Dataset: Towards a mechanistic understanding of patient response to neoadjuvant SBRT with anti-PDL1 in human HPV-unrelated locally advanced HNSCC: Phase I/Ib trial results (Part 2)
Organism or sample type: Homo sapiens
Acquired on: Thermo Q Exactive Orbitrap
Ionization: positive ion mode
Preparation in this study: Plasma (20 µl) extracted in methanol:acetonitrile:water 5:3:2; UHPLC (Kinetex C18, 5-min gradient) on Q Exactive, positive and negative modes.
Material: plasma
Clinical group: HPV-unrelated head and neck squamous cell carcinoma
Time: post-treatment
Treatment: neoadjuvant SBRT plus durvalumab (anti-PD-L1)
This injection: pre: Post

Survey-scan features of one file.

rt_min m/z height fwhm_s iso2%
0.64 174.938 1.0e6 2 -
0.64 310.912 1.0e6 2 -
0.64 189.160 1.0e6 2 -
0.64 200.040 5.8e5 3 -
0.64 301.140 5.2e5 4 -
0.64 178.059 4.9e5 3 -
0.64 731.842 4.5e5 1 -
0.65 352.897 8.5e6 1 -
0.65 420.884 7.9e6 1 -
0.65 488.871 5.4e6 1 -
0.65 354.894 2.7e6 1 -
0.65 692.834 2.6e6 1 -
0.65 422.881 2.3e6 1 -
0.65 760.821 1.9e6 1 31
0.65 490.868 1.8e6 1 -
0.65 828.808 1.1e6 1 -
0.65 106.950 1.1e6 2 -
0.65 896.796 6.6e5 1 -
0.65 255.977 5.4e5 1 -
0.65 232.917 4.8e5 1 -
0.65 820.778 4.7e5 2 -
0.65 625.849 4.4e5 2 -
0.65 216.922 3.7e7 1 -
0.65 218.919 1.2e7 1 -
0.65 232.896 3.5e6 1 -
0.65 284.910 3.2e6 1 -
0.65 148.935 2.9e6 1 -
0.65 134.019 1.3e6 1 -
0.65 150.932 9.0e5 1 -
0.65 120.003 6.4e5 1 -
0.66 104.107 4.3e7 1 -
0.66 80.948 2.3e7 2 -
0.66 82.945 8.6e6 2 -
0.66 191.040 7.2e6 2 -
0.66 136.048 5.5e6 1 -
0.66 206.894 5.4e6 1 -
0.66 208.891 3.3e6 1 -
0.66 225.034 2.5e6 1 -
0.66 264.852 2.0e6 1 -
0.66 96.922 1.9e6 2 -
